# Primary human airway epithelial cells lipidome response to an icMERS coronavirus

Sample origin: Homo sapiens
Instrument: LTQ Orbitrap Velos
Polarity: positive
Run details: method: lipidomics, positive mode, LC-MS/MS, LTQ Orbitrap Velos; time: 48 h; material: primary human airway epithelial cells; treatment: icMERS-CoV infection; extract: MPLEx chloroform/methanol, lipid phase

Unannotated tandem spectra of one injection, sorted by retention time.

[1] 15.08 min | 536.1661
strong (>30%): 149.045 281.052 299.062 415.037
medium (5-30%): 167.056 221.085 223.064 239.095 341.018 344.977 359.029
weak (<5%): 225.043 326.966 355.069 417.858 476.871 503.108

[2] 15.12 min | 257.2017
strong (>30%): 201.078 239.173
medium (5-30%): 95.118 125.106 139.144 169.176 173.085 183.116 185.228 187.140 197.142 198.247 211.179 215.250 221.146 240.110
weak (<5%): 113.075 155.112 157.135 195.192 214.171 244.860

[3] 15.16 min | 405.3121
strong (>30%): 170.074
medium (5-30%): 169.081 387.206 388.196
weak (<5%): 155.082 279.221 327.163 330.309 345.201 348.270 349.220 373.195

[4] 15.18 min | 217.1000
strong (>30%): 157.085 158.057 161.121 175.100 189.126 199.182
medium (5-30%): 121.107 133.119 135.056 143.190 147.098 149.068 155.136 173.113 176.023 200.001 215.192
weak (<5%): 119.037 143.859 159.920 171.120 213.095

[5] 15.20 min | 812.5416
strong (>30%): 207.968 605.621 627.694 714.676 725.602
medium (5-30%): 454.310 645.702
weak (<5%): 208.811 528.360 726.572 794.569 795.502

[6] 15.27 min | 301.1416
strong (>30%): 149.109 187.085 195.200 197.141 231.203 240.232 243.247 245.118 255.263 257.209 258.176 259.277 272.151 273.251 282.312 284.335
medium (5-30%): 123.110 177.122 213.268 215.201 227.181 265.289

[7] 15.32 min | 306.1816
strong (>30%): 222.093 223.076 288.176 289.254
medium (5-30%): 131.090 163.164 183.146 184.196 206.189 208.206 218.196 221.174 233.273 234.126 246.300 250.158 260.152 271.172 286.203 287.202 292.134
weak (<5%): 232.119

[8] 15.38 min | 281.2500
strong (>30%): 263.223
medium (5-30%): 105.078 161.078 205.135 206.107 207.062 221.267 223.146 235.190 245.231 264.296
weak (<5%): 111.110 135.108 149.092 150.128 150.997 163.159 189.183 203.098 211.250 225.232 239.169

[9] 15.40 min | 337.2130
strong (>30%): 259.160 319.264
medium (5-30%): 167.144 177.160 181.121 191.154 209.170 223.231 233.140 245.196 277.257 279.241 281.164 301.249
weak (<5%): 109.085 123.055 193.145 205.139 251.257 283.275 309.261 320.308

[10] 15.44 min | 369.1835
strong (>30%): 235.101 247.078 351.259 369.186
medium (5-30%): 119.098 191.166 233.059 249.055 291.154 309.233 313.087 323.235 327.139 337.202
weak (<5%): 205.163 207.176 231.130 265.152 271.267 311.223 333.289 352.244

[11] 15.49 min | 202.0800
strong (>30%): 202.078
medium (5-30%): 201.070 201.205
weak (<5%): 201.104 201.129 201.162 202.023 202.032 202.040 202.049 202.111 202.118 202.126 202.144 202.161 202.207

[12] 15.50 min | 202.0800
strong (>30%): 141.053 142.019 184.139 185.103
medium (5-30%): 145.895 159.152 160.138 161.006 200.048
weak (<5%): 113.065 118.903 128.087 145.116 151.037 156.181

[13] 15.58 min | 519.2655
strong (>30%): 136.053 419.231 483.343
medium (5-30%): 100.076 184.169 218.130 247.073 279.098 302.197 351.135 379.201 383.253 453.332 456.320
weak (<5%): 105.034 123.117 124.112 162.077 170.155 182.154 202.106 220.773

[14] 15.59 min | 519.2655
strong (>30%): 483.404
medium (5-30%): 383.223 419.256 453.342 501.350 502.460
weak (<5%): 261.104 263.157 279.136 351.136 365.060 367.271 399.270 456.451 459.294 484.307 487.209 503.252

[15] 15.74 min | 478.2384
strong (>30%): 461.278
medium (5-30%): 391.265 459.532
weak (<5%): 337.246 341.114 390.191 393.121 443.303 470.026

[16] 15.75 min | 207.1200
strong (>30%): 91.071 129.039
medium (5-30%): 189.103
weak (<5%): 109.110 115.145 149.022 151.150 165.170

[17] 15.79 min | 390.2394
strong (>30%): 306.200
medium (5-30%): 307.160 362.290
weak (<5%): 223.129 372.209

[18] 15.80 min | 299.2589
strong (>30%): 105.020 199.097 221.099 281.190 282.315
medium (5-30%): 83.084 101.092 135.121 181.122 195.169 207.077 211.219 215.199 225.161 239.228 241.171 243.214 253.224 257.287 264.288 267.267 271.311

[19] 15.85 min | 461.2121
strong (>30%): 341.130 443.293
medium (5-30%): 167.091 223.201 263.096 339.157 348.347
weak (<5%): 217.132 237.195 295.232 321.242 323.308 325.302 347.369 349.364 367.236 401.266 405.238 415.304 425.311 444.260

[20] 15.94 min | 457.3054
strong (>30%): 386.396 399.280 439.314
medium (5-30%): 331.261 337.165 384.384 397.224 440.316
weak (<5%): 193.123 237.207 288.253 353.300 368.370 379.242 401.219 404.456 411.433 412.326 421.437 425.279 429.270 437.416

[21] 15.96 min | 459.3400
strong (>30%): 339.086 403.215 441.229 442.199
medium (5-30%): 193.139 217.116 233.135 235.072 321.217 337.187 371.317 385.361 387.308 399.310 401.246 413.305 423.205 450.286 450.942
weak (<5%): 220.973 381.270 427.184

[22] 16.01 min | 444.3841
strong (>30%): 324.223 426.333 427.311
medium (5-30%): 322.229 323.235 325.234 384.246 386.317 398.411 399.306
weak (<5%): 210.177 249.168 321.268 381.202 385.239 408.402 409.305 435.327

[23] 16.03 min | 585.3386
strong (>30%): 216.090 371.241
medium (5-30%): 298.251 372.172 453.297 538.372 567.435
weak (<5%): 159.068 216.997 331.251 397.280 416.355 568.306

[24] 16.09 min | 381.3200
strong (>30%): 255.208 269.209 363.329 381.322
medium (5-30%): 177.150 203.154 205.217 215.212 227.186 245.189 257.174 259.158 261.235 271.207 283.317 285.249 297.277 299.274 321.276 323.356 325.198 364.276

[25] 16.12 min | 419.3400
strong (>30%): 383.322 419.345
medium (5-30%): 97.065 98.068 109.101 169.134 170.142 177.128 178.131 269.191 270.194 271.197 327.258 335.191 360.838 365.312 373.256 381.316 401.333
weak (<5%): 95.086 179.133 318.189

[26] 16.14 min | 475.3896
strong (>30%): 355.255 457.270 458.412
medium (5-30%): 167.002 193.074 335.238 337.205 339.276 340.346 401.333 415.300 417.330 419.220 439.306 443.364
weak (<5%): 211.064 342.341 353.205 362.985 416.341 429.337 440.226

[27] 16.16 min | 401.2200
strong (>30%): 300.206 301.181 383.328
medium (5-30%): 199.156 200.243 201.105 299.196 345.261 365.367 382.390 384.399
weak (<5%): 257.283 279.260 281.215 297.238 301.989 323.341 327.203 343.358 355.302 369.190 373.313

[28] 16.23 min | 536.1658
strong (>30%): 149.045 281.052 299.062 415.037
medium (5-30%): 167.056 221.085 223.064 239.095 341.018 344.977 359.029
weak (<5%): 225.044 326.966 355.070 417.858 476.870 503.106

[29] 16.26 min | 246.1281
strong (>30%): 204.231 218.276 229.269
medium (5-30%): 121.983 124.124 129.034 130.160 135.090 141.053 150.125 161.169 163.161 167.850 171.927 175.227 176.120 190.180 200.257 202.045 203.260 231.165 243.252

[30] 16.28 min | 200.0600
strong (>30%): 158.090
medium (5-30%): 139.093 140.122
weak (<5%): 140.969 158.978 183.127
